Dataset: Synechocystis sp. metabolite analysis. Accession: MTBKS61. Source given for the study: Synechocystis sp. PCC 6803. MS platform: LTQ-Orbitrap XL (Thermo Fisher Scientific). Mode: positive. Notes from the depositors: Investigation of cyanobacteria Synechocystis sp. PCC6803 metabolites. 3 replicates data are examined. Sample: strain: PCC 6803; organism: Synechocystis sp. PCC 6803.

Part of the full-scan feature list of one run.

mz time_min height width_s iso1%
488.876 15.46 7.3e4 49 -
1090.722 15.46 6.6e4 25 -
294.897 15.46 5.9e4 42 -
390.989 15.46 5.7e4 18 -
526.964 15.46 5.5e4 28 -
740.777 15.46 5.0e4 39 -
1308.532 15.46 5.0e4 46 56
158.961 15.46 4.8e4 59 -
572.837 15.46 4.6e4 55 -
513.059 15.46 4.5e4 59 -
594.951 15.46 4.1e4 25 -
403.953 15.46 4.0e4 14 -
338.860 15.46 4.0e4 32 -
433.018 15.46 3.5e4 14 -
337.041 15.46 3.1e4 14 -
535.041 15.46 3.1e4 52 -
433.942 15.46 3.0e4 39 -
621.931 15.46 3.0e4 38 -
637.055 15.52 1.9e5 18 -
569.068 15.52 1.8e5 18 -
540.889 15.52 1.7e5 48 -
278.923 15.52 1.7e5 49 -
624.851 15.52 1.5e5 49 -
449.067 15.52 1.4e5 14 -
705.042 15.52 1.3e5 18 -
551.057 15.52 1.1e5 49 -
653.029 15.52 9.8e4 14 -
517.054 15.52 9.4e4 14 -
619.044 15.52 9.1e4 45 -
773.030 15.52 8.8e4 18 -
585.041 15.52 8.5e4 14 -
1074.748 15.52 7.9e4 35 -
1127.690 15.52 7.3e4 125 -
485.064 15.52 7.3e4 18 -
721.017 15.52 6.8e4 18 -
909.005 15.52 6.7e4 18 -
1109.662 15.52 6.7e4 135 -
183.975 15.52 6.6e4 62 -
1142.735 15.52 6.1e4 32 -
235.185 15.52 5.6e4 28 -
436.994 15.52 5.6e4 28 -
928.766 15.52 5.6e4 38 -
687.032 15.52 5.6e4 42 -
1018.735 15.52 5.1e4 42 -
792.791 15.52 5.1e4 42 -
349.981 15.52 4.8e4 38 -
542.823 15.52 4.3e4 42 -
526.849 15.52 4.3e4 45 -
1086.723 15.52 4.3e4 38 -
1154.710 15.52 3.5e4 35 -
855.816 15.52 3.5e4 38 -
1414.686 15.52 3.3e4 32 -
1170.684 15.52 3.1e4 35 -
966.721 15.52 3.0e4 38 -
284.889 15.52 3.0e4 48 -
876.752 15.52 3.0e4 42 -
572.854 15.58 1.4e5 42 -
483.070 15.58 1.3e5 55 -
556.863 15.58 1.3e5 52 -
990.787 15.58 1.3e5 38 -
472.902 15.58 1.1e5 48 -
974.813 15.58 1.1e5 35 -
724.803 15.58 9.5e4 39 -
1126.762 15.58 8.0e4 35 -
262.907 15.58 7.2e4 52 -
158.967 15.58 5.8e4 28 -
226.955 15.58 5.6e4 28 -
226.946 15.58 5.6e4 21 -
676.864 15.58 5.4e4 48 -
692.838 15.58 5.3e4 45 -
235.175 15.58 5.0e4 25 -
610.810 15.58 4.8e4 32 -
844.802 15.58 4.6e4 38 -
968.372 15.58 3.9e4 52 54
1123.719 15.58 3.9e4 97 -
352.876 15.58 3.9e4 49 -
420.864 15.58 3.5e4 48 -
934.774 15.58 3.5e4 35 -
553.943 15.58 3.3e4 25 -
892.878 15.58 3.0e4 85 -
1058.775 15.64 1.1e5 35 -
298.101 15.64 8.9e4 21 -
640.842 15.64 8.3e4 45 -
594.836 15.64 5.5e4 42 -
1194.749 15.64 4.9e4 42 -
860.778 15.64 4.3e4 42 -
1330.724 15.64 3.9e4 32 -
922.800 15.70 1.7e5 35 16
591.116 15.70 8.5e4 18 -
708.829 15.70 8.2e4 42 -
613.097 15.70 6.2e4 14 -
867.393 15.70 6.0e4 21 -
320.083 15.70 5.1e4 21 -
934.378 15.70 4.9e4 52 96
1210.723 15.70 4.9e4 38 -
950.748 15.70 4.4e4 42 -
585.107 15.70 4.2e4 14 -
1002.761 15.70 3.9e4 42 -
912.789 15.70 3.9e4 42 -
814.773 15.70 3.8e4 38 -
